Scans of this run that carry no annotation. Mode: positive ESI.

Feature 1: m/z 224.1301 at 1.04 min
Weak (0-5%): m/z 177.0652
Medium (5-30%): m/z 166.0598; 121.0315; 127.0393; 176.1012; 162.0727; 209.0994; 207.0468; 179.0860; 198.1133; 209.0166
Strong (30-100%): m/z 165.0536; 224.1281

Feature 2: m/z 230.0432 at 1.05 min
Weak (0-5%): m/z 84.0795; 206.9820; 227.0383; 134.0957; 162.0264; 129.9476; 116.0754; 211.1283; 185.0064
Strong (30-100%): m/z 230.0429

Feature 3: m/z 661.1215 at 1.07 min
Medium (5-30%): m/z 454.0654; 471.0849; 246.0069; 220.0306; 202.0133; 236.0220; 200.0082; 283.0319; 300.0370; 254.0379; 265.0182; 163.0615; 424.3602; 256.0327; 262.0385; 451.5291; 544.2749; 208.0542; 301.1395
Strong (30-100%): m/z 453.0620; 264.0183; 282.0253

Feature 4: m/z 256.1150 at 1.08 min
Weak (0-5%): m/z 137.0710; 126.0306; 232.9321; 245.9857; 191.1165; 236.0199; 139.1441; 162.0571; 231.9679; 245.0571; 202.0202; 193.1135; 213.1285; 197.1220; 127.0364
Medium (5-30%): m/z 126.0526; 211.1120; 239.1445; 192.1006; 210.0831
Strong (30-100%): m/z 256.1180; 210.1144

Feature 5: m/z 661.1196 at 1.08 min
Medium (5-30%): m/z 471.0693; 200.0002; 509.5348; 162.0536; 218.0103; 220.0261; 438.4123; 257.8488; 302.9601; 455.0646; 283.9494; 316.9683; 509.0098; 283.0290; 284.0379; 482.0314; 210.0984; 448.0286
Strong (30-100%): m/z 453.0630; 264.0211; 282.0287; 246.0100

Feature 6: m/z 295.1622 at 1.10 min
Medium (5-30%): m/z 249.1625; 161.0487; 165.0984; 189.0392; 271.0146; 185.1279; 186.0872; 237.1209; 226.0472; 249.0071; 139.9527; 250.1605; 180.0620; 238.0395; 254.9132; 124.0539; 147.1124; 235.1833; 282.2838; 167.1123; 168.9101
Strong (30-100%): m/z 295.1652

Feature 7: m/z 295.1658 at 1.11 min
Weak (0-5%): m/z 215.1421; 171.1378; 278.0246; 162.0551; 248.0314; 117.0710; 178.8864; 241.0858; 276.1461; 237.0606; 249.1263
Medium (5-30%): m/z 165.1044; 250.1649; 249.1535; 272.9690; 283.0336; 152.9998; 270.0340; 99.0479; 233.1703; 262.0141
Strong (30-100%): m/z 295.1651

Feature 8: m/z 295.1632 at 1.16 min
Medium (5-30%): m/z 251.2953; 85.0660; 113.9765; 225.9831; 240.0266; 110.0686; 265.0130; 200.0080; 290.0533; 243.0112; 250.1390; 251.0422; 283.0241; 171.1341; 234.8144; 284.0242; 281.1191
Strong (30-100%): m/z 295.1664; 165.1021; 249.1581

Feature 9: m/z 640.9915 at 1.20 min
Medium (5-30%): m/z 344.8112; 629.9111; 281.1442; 558.9413; 602.0733; 263.9535; 305.0961; 165.9425; 309.0341; 311.9450; 430.0074; 455.9221; 321.2115; 463.7026; 484.6756; 282.1403; 453.7535; 513.0791; 621.9964; 282.8522
Strong (30-100%): m/z 602.0230; 579.9437

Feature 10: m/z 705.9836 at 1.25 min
Medium (5-30%): m/z 705.9874; 602.0184; 622.0277; 644.9905; 324.9169; 511.3753; 516.1513; 582.0225; 343.2755; 522.0223; 687.0047; 611.7965; 646.0066; 657.9820; 287.9490; 453.9190; 509.9481; 630.9230; 647.9810; 703.9695; 393.9728
Strong (30-100%): m/z 644.0145

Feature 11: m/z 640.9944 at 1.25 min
Strong (30-100%): m/z 641.0012; 602.0248; 536.1789; 582.0207; 437.0040; 603.0273; 386.7350; 480.7487; 200.1059; 633.1276; 248.0589; 252.9362; 304.9637; 510.9000; 583.1262; 191.9582; 343.1168; 354.9008; 388.0401; 432.4616; 187.0778; 245.9408

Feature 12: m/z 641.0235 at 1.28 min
Medium (5-30%): m/z 355.0679; 455.9802; 517.9984; 461.7903; 585.1760; 557.8124; 520.9442
Strong (30-100%): m/z 602.0257; 622.0174; 196.8608; 623.0428; 577.9573; 480.8965; 269.9396; 472.9860; 370.9441; 525.7764; 531.9367; 211.0979; 335.0197; 582.0159; 607.0263

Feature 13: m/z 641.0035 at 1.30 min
Medium (5-30%): m/z 229.9894; 229.0917; 499.4909; 399.1963; 127.9885; 408.9530; 413.9779; 542.0015; 375.1607; 218.9543; 327.1365; 623.6678; 364.8135
Strong (30-100%): m/z 641.0029; 602.0234; 471.9377; 638.7555; 516.5628; 444.9694; 393.9614; 533.4532; 538.0273

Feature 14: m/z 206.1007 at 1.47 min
Weak (0-5%): m/z 158.9760; 170.0610; 130.0755; 143.0711; 135.1203; 84.9599; 144.9938; 116.0570; 118.0475; 117.0678; 84.0807; 187.9405; 132.0822; 190.9558; 142.0652
Medium (5-30%): m/z 118.0669; 144.0819; 189.0702; 131.0733; 159.0916
Strong (30-100%): m/z 188.0699; 146.0610

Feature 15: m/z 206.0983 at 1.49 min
Weak (0-5%): m/z 160.0822; 196.1353; 142.0672; 145.0831; 84.9598; 130.0657; 147.0390; 171.0615; 103.0546; 121.1002
Medium (5-30%): m/z 132.0818; 118.0666; 147.0653; 189.0742; 159.0921; 143.0741; 170.0596; 206.0999; 187.1128; 144.0794
Strong (30-100%): m/z 188.0709; 146.0595

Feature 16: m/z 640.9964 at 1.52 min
Medium (5-30%): m/z 575.8663; 268.9250; 387.9028; 274.9472; 504.9266
Strong (30-100%): m/z 602.0229; 641.0035; 436.0046; 233.0539; 250.0340; 220.2477; 309.9579; 329.9694; 186.0737; 266.9512; 349.1793; 426.0383; 477.0011; 587.8188; 603.0267; 331.9283; 599.9770

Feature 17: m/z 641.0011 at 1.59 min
Medium (5-30%): m/z 336.8263; 188.0660; 372.9659; 588.4214; 603.0251; 375.0185; 526.0623; 426.6997; 604.0367
Strong (30-100%): m/z 602.0212; 562.0054; 244.9993; 305.2528; 546.9346; 335.0755; 328.9273; 446.9153; 368.9993; 301.9125; 170.9592; 541.8859; 599.9453

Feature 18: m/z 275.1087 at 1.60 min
Strong (30-100%): m/z 259.1146; 207.0167; 111.9531; 230.0766; 130.1258; 257.1211

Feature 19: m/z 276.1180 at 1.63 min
Medium (5-30%): m/z 129.1034; 253.0134; 259.0890; 233.9314; 229.9917
Strong (30-100%): m/z 259.1150; 130.1231; 276.1163; 229.8977; 235.1168; 188.0723; 258.1395; 147.0781; 205.0967; 217.0972; 161.0293; 186.9309

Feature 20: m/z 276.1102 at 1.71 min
Medium (5-30%): m/z 184.1311; 221.0116; 182.9135; 194.9237; 115.0823; 204.9837; 100.0376; 258.0740; 181.0946; 231.1237; 105.0838; 211.0048; 220.9491; 273.9448; 274.1985
Strong (30-100%): m/z 276.1135; 259.1191; 130.1196; 233.1308

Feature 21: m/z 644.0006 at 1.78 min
Medium (5-30%): m/z 146.0699; 405.1548; 516.9883; 512.5703; 517.8422; 484.0071; 597.0201; 423.1197; 501.1949; 479.1750; 540.8942; 641.4978; 474.0246; 603.1584; 362.9221; 132.9832; 198.9237; 239.9545; 272.9321; 372.1039
Strong (30-100%): m/z 641.0050; 602.0247

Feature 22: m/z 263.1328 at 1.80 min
Weak (0-5%): m/z 200.1088
Medium (5-30%): m/z 257.0328; 189.9602; 221.0170; 132.1007; 244.9814; 261.0909; 239.0170; 245.1205; 158.0762; 242.0443
Strong (30-100%): m/z 261.1329

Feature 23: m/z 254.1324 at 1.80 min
Weak (0-5%): m/z 226.9857; 238.9040; 192.9935; 245.1028; 107.0672; 122.0610; 147.0674; 126.0506; 191.0942; 76.0419; 103.0183; 211.1370
Medium (5-30%): m/z 133.0874; 103.0427; 177.1140; 89.0620; 151.0968; 207.1270; 195.1187; 239.1084; 218.0832
Strong (30-100%): m/z 239.1480

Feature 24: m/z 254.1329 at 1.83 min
Weak (0-5%): m/z 104.0276; 132.0760; 165.0378; 245.8770; 204.0078; 151.0954; 215.0893; 131.0693; 226.9721; 121.0856; 147.0568
Medium (5-30%): m/z 207.1221; 177.1121; 87.0429; 195.1209; 208.1255; 240.1639; 235.1169
Strong (30-100%): m/z 239.1507; 133.0860; 89.0590; 103.0406

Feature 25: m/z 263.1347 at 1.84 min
Weak (0-5%): m/z 168.1049; 219.1063; 149.1063; 190.1078; 103.0510; 122.0714; 140.0232; 257.8282; 200.0436; 240.9293
Medium (5-30%): m/z 241.0990; 99.9878; 243.9787
Strong (30-100%): m/z 261.1294; 263.1365

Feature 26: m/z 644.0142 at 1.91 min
Medium (5-30%): m/z 641.5065; 424.9468; 393.9667; 602.0173; 358.8449; 426.2347; 355.7243; 521.8074; 612.2839; 276.9100; 623.2252; 134.0627; 601.9653; 261.0585; 441.1334; 584.3087; 641.9961; 238.0028; 541.9908; 605.8455
Strong (30-100%): m/z 644.0110; 640.9985

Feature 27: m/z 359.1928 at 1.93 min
Medium (5-30%): m/z 267.1821; 200.1261; 325.1708; 295.1707; 315.0593; 131.0795; 293.0545; 160.0753; 340.1470; 296.0535; 191.7770; 216.0174; 217.0572; 219.0717; 318.1932; 316.2000; 133.0317; 249.1688; 141.1000; 137.1048
Strong (30-100%): m/z 359.1904; 313.1848

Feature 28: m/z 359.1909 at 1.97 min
Medium (5-30%): m/z 313.1924; 267.1835; 295.1601; 357.1334; 296.1832; 127.1146; 201.1296; 200.1189; 240.1337; 121.0259; 157.0794; 282.1296; 213.0685; 227.8529; 340.1844; 325.1640; 99.0345; 217.0925; 266.9445; 279.0776; 357.2057
Strong (30-100%): m/z 359.1914

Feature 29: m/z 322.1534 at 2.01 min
Weak (0-5%): m/z 264.1840; 305.0505; 278.0985; 157.0560; 251.9253; 140.0669; 256.0493; 282.8757; 307.2669; 241.1082; 110.0607; 222.8856; 276.9012; 280.1164; 130.0920; 256.9599
Medium (5-30%): m/z 304.1443; 230.0986; 107.0696; 271.0221
Strong (30-100%): m/z 303.1411; 322.1557

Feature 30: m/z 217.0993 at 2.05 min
Weak (0-5%): m/z 189.0418; 212.9506; 84.0430; 172.9521; 194.9459; 170.1163
Medium (5-30%): m/z 143.0766; 98.0623; 174.0340; 201.9352; 75.0550; 198.1151; 106.0379; 193.0053
Strong (30-100%): m/z 217.1026; 144.0803

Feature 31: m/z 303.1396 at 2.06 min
Medium (5-30%): m/z 301.1255; 193.1003; 112.0740; 175.1232; 273.0939; 276.9529; 192.0830; 229.0945; 252.0899; 181.0553; 282.0379; 274.1346; 301.2472; 84.9604; 230.0920; 213.1649; 251.1420; 184.0445; 158.1167; 188.0544; 172.0732
Strong (30-100%): m/z 303.1429

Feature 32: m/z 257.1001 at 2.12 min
Weak (0-5%): m/z 235.0540
Medium (5-30%): m/z 213.0743; 176.9876; 142.9561; 143.1266; 237.2208; 112.0505; 172.0569; 251.0227; 191.0380; 239.1846
Strong (30-100%): m/z 257.0988

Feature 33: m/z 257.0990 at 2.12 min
Weak (0-5%): m/z 89.0597; 167.0825; 211.1043; 227.9976; 181.0511; 110.0893; 185.1137; 207.0550
Medium (5-30%): m/z 177.1086; 139.0890; 239.1506; 182.0899; 177.0223; 196.0906; 199.0859; 124.0687; 154.9729; 255.1149; 225.1236; 209.1005
Strong (30-100%): m/z 257.1013

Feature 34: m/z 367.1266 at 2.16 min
Medium (5-30%): m/z 277.1007; 233.0626; 145.0165; 231.0573; 251.0956; 358.1922; 163.0318; 295.1068; 295.0453; 235.0714; 325.0365; 157.0267; 303.1461; 320.1032; 192.0968; 251.0585; 266.9490; 330.2076; 365.1702
Strong (30-100%): m/z 321.1223; 207.0541; 189.0441

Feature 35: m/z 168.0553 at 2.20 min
Weak (0-5%): m/z 161.0151; 133.0841; 123.0647; 151.0300
Medium (5-30%): m/z 139.0515; 84.9593; 148.0567; 135.0464; 115.0080; 125.9893; 147.0226; 147.0424; 119.0536; 163.0260; 94.0584; 99.0418; 114.9696
Strong (30-100%): m/z 168.0550

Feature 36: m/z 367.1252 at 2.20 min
Medium (5-30%): m/z 277.0941; 207.0568; 233.0685; 322.1240; 200.0720; 145.0178; 251.0809; 321.2169; 163.0280; 193.0597; 164.1122; 259.0917; 221.1213; 347.1715; 97.1003; 232.1187; 197.1445; 154.0867; 210.1145; 231.0514; 267.1905
Strong (30-100%): m/z 321.1237

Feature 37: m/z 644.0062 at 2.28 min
Medium (5-30%): m/z 413.9700; 602.0331; 257.0836; 630.2202; 641.0110; 435.9844; 537.5319; 614.2318; 401.9110; 401.1216; 213.0064; 387.1145; 421.1943; 182.9700; 519.9742; 154.0472; 402.1166; 449.4588; 467.1646; 631.1269; 175.0118
Strong (30-100%): m/z 644.0111

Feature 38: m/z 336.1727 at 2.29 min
Medium (5-30%): m/z 128.0702; 334.1431; 334.1166; 334.1830; 288.8975; 163.0926; 303.0996; 190.0798; 115.0600; 309.3263; 155.0715; 84.0419; 279.1238; 290.1371; 264.0475; 187.0812; 132.0778; 144.0393
Strong (30-100%): m/z 303.1440; 304.1389; 120.0794; 336.1697

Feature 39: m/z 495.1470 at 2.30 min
Medium (5-30%): m/z 462.2048; 493.1901; 393.0096; 153.0938; 331.1891; 345.1635; 375.1952; 462.2886; 490.7617; 136.0821; 232.9673; 310.6799; 97.0409; 170.1323; 348.0513; 449.1820; 171.0672; 261.1101; 273.0499; 415.3137; 492.2274
Strong (30-100%): m/z 495.1522

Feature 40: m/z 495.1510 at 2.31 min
Medium (5-30%): m/z 375.2085; 241.0713; 142.9386; 323.1347; 360.1682; 476.0763; 128.0708; 335.1208; 294.0024; 398.0885; 492.1301; 281.1200; 309.1087; 161.0732; 292.9212; 455.2456; 375.1440; 395.1795; 199.0714; 339.9581; 347.1693
Strong (30-100%): m/z 495.1510

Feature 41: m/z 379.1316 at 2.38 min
Weak (0-5%): m/z 151.0721; 159.1147; 335.1753; 245.0459; 181.0829; 197.0475; 171.1108; 175.0828; 208.0619; 213.1115; 309.6893; 134.1625
Medium (5-30%): m/z 189.0432; 277.0952; 319.1290; 221.0668; 207.0589; 225.0751; 200.1318; 251.0818
Strong (30-100%): m/z 379.1310; 377.1429

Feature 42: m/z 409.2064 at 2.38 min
Medium (5-30%): m/z 407.1926; 366.1476; 207.0514; 233.0724; 277.0959; 375.1904; 311.2162; 369.1929; 298.2176; 375.1091; 166.0935; 191.0196; 276.9843; 152.0677; 110.0705; 133.0884; 145.0166; 231.0633; 407.0886
Strong (30-100%): m/z 409.2052; 391.1929; 365.1509

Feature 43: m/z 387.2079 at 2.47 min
Weak (0-5%): m/z 327.2019; 157.0608; 265.1669; 322.1539; 134.0961; 256.1155; 101.0644; 235.0830; 87.0425; 201.1158; 117.0724; 164.1023; 146.9603; 123.0422
Medium (5-30%): m/z 177.1136; 372.2313; 221.1364; 387.2092; 283.1757
Strong (30-100%): m/z 371.2279; 89.0605; 133.0869

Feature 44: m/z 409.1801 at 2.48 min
Weak (0-5%): m/z 363.1611; 323.2289; 182.9744; 243.1254; 195.1521; 145.0145; 261.1317; 177.0566; 279.1559; 406.8015; 232.0859; 287.1393; 377.2055; 121.0289; 325.1318; 325.8985; 404.3060; 176.0995; 343.1308; 347.0861
Strong (30-100%): m/z 407.1894; 409.1834

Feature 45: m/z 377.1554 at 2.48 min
Medium (5-30%): m/z 200.0830; 244.0910; 216.0753; 272.9143; 216.1064; 129.1066; 199.1013; 234.1149; 253.0856; 189.0265; 212.8492; 331.1986; 244.1252; 333.0026; 99.0798; 168.0503; 189.0488; 227.9278; 111.0819; 216.9834
Strong (30-100%): m/z 243.0875; 172.0874

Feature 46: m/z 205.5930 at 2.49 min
Weak (0-5%): m/z 152.0217; 163.0623; 143.0038; 121.0658; 161.1946; 184.0755; 148.0605; 151.0249; 83.0855; 146.0203; 147.0397; 189.1436
Medium (5-30%): m/z 163.0264; 145.0172; 139.0521; 189.0433; 126.0441; 190.0466; 162.0669; 181.0403
Strong (30-100%): m/z 183.0782; 161.0654

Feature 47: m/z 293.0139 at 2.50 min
Medium (5-30%): m/z 151.1021; 164.0745; 221.1468; 163.0859; 169.0469; 139.0598; 227.0803; 156.1145; 172.0048; 219.1261; 275.0875; 289.0119; 190.0174; 205.0940; 209.0810; 123.1152; 145.0488; 152.1012; 180.0737; 203.0585; 249.2063
Strong (30-100%): m/z 293.0117

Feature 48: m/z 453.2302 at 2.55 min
Medium (5-30%): m/z 251.0764; 311.1239; 117.0741; 233.0662; 363.2432; 270.1295; 327.9980; 445.1688; 192.0679; 409.1705; 208.1403; 333.0788; 393.2117; 204.0634; 254.1168; 92.0524; 124.9942; 176.1122; 424.0393
Strong (30-100%): m/z 453.2303; 435.2216; 451.2147

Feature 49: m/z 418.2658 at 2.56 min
Medium (5-30%): m/z 235.0629; 315.1717; 120.0803; 385.9976
Strong (30-100%): m/z 103.0365; 363.1608; 353.1795; 399.1863; 416.2112; 89.0575; 131.0674; 177.1160; 356.1156; 133.0840; 305.1601; 400.1899; 235.1232; 251.1508; 374.6732; 116.0766; 388.0289; 236.1197

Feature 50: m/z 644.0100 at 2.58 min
Medium (5-30%): m/z 641.2536; 641.0005; 266.0010; 602.0227; 642.2599; 231.0896; 642.5008; 163.0954; 234.9831; 423.0570; 569.1416; 249.0777; 297.1347; 562.0768; 315.1526; 296.0905; 632.2730; 642.0209; 631.2595; 255.1084; 520.2319
Strong (30-100%): m/z 644.0106

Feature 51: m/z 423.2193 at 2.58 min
Medium (5-30%): m/z 156.0784; 393.1899; 191.0364; 134.0960; 84.0679; 167.0787; 168.0749; 337.0862; 225.0086; 263.1395; 312.0902; 381.2290; 405.2068; 188.0717; 365.1054; 87.0421; 189.1379; 218.0338; 355.2535; 228.9256
Strong (30-100%): m/z 423.2181; 421.1644

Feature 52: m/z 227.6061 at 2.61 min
Weak (0-5%): m/z 182.9979; 161.0197; 90.0187; 137.0115
Medium (5-30%): m/z 145.0176; 207.0544; 174.0710; 206.0915; 181.0371; 139.0524; 152.0601; 196.0844; 162.0676; 117.0408; 209.1162; 162.0831; 190.0426
Strong (30-100%): m/z 205.0908; 183.0792; 163.0293; 189.0438; 161.0652

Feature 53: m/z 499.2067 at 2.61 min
Weak (0-5%): m/z 455.1985; 277.0992; 259.0891; 207.0522; 187.0265; 497.1566; 215.0621; 189.0419; 313.1964; 100.9924; 386.9327; 496.2148; 304.1138
Medium (5-30%): m/z 233.0680; 251.0837; 454.1992; 479.2436; 409.1749; 145.0207; 321.1159
Strong (30-100%): m/z 453.1981; 497.2549

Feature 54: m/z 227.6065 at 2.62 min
Weak (0-5%): m/z 208.0577
Medium (5-30%): m/z 145.0170; 163.0274; 139.0510; 206.0931; 181.0418; 187.0277; 152.0561; 126.0493; 143.0043; 174.0704; 196.0840; 177.0461; 186.9546; 193.0275; 205.0415; 100.9897
Strong (30-100%): m/z 205.0914; 207.0553; 161.0651; 189.0451; 183.0799

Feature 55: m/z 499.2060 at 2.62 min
Weak (0-5%): m/z 452.0999; 270.1345; 119.0941; 321.1259; 453.1417; 338.9900; 473.1683; 411.1490
Medium (5-30%): m/z 479.2431; 251.0842; 409.1795; 189.0453; 233.0697; 365.1522; 455.2079; 259.0038; 207.0529; 259.0848; 252.0861
Strong (30-100%): m/z 453.2013; 497.2580; 454.2024

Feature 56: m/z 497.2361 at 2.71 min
Weak (0-5%): m/z 495.1270; 392.0922; 207.0634; 297.1578; 265.1109; 303.1072; 471.5380; 479.2805; 184.9460; 95.0493; 171.0735; 267.1180; 310.1617; 363.1675; 379.0694; 131.0857; 210.9074; 240.0692; 271.0995; 458.1020
Strong (30-100%): m/z 497.2361; 495.2415

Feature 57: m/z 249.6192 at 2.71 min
Weak (0-5%): m/z 231.0536; 126.0428; 234.0690; 230.0724; 91.1194; 181.0355
Medium (5-30%): m/z 205.0924; 163.0283; 161.0633; 145.0199; 183.0806; 218.0998; 139.0528; 89.0615; 196.0861; 208.0613; 174.0733; 152.0608
Strong (30-100%): m/z 227.1050; 189.0424; 233.0697; 207.0559

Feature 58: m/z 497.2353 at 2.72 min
Weak (0-5%): m/z 438.2423; 319.1360; 349.1925; 363.1617
Medium (5-30%): m/z 437.2376
Strong (30-100%): m/z 495.2409; 497.2357

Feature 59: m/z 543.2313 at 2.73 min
Weak (0-5%): m/z 499.2266; 482.0640; 235.0695
Medium (5-30%): m/z 233.0697; 207.0547; 498.2358; 189.0430; 251.0815; 277.0957; 303.1129; 453.1990; 523.2736; 321.1219; 145.0206; 540.1903; 187.0296; 543.2264; 451.0293; 428.2684; 217.0976
Strong (30-100%): m/z 497.2271; 541.2847

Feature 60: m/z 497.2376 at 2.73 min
Weak (0-5%): m/z 438.2405
Medium (5-30%): m/z 497.2396; 437.2379
Strong (30-100%): m/z 495.2414

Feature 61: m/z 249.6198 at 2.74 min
Medium (5-30%): m/z 145.0149; 183.0786; 196.0923; 181.0421; 223.8084; 126.0431; 234.0755; 176.0766; 133.0525; 210.1388; 142.0670; 139.0545; 152.0618; 182.0743; 219.0848
Strong (30-100%): m/z 205.0900; 227.1048; 161.0670; 189.0446; 233.0705; 207.0536; 163.0318

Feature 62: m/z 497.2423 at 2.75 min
Weak (0-5%): m/z 438.2406
Medium (5-30%): m/z 437.2366; 497.2456
Strong (30-100%): m/z 495.2421

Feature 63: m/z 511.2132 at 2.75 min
Weak (0-5%): m/z 507.5040; 295.1319; 251.0736; 262.0715; 189.0500; 400.9368; 417.0324; 508.9857; 86.0966; 145.0155; 361.1434; 259.0996; 492.2630; 221.0651; 262.9804
Medium (5-30%): m/z 451.2150; 267.1169; 252.0884; 453.1906; 479.2304
Strong (30-100%): m/z 509.2249; 511.2170

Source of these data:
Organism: Homo sapiens
MS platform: maXis
Study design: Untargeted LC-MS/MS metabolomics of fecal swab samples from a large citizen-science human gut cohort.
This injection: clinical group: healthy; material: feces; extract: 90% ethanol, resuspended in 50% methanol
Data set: AmericanGut3K dataset
Tags: Fecal
Accession: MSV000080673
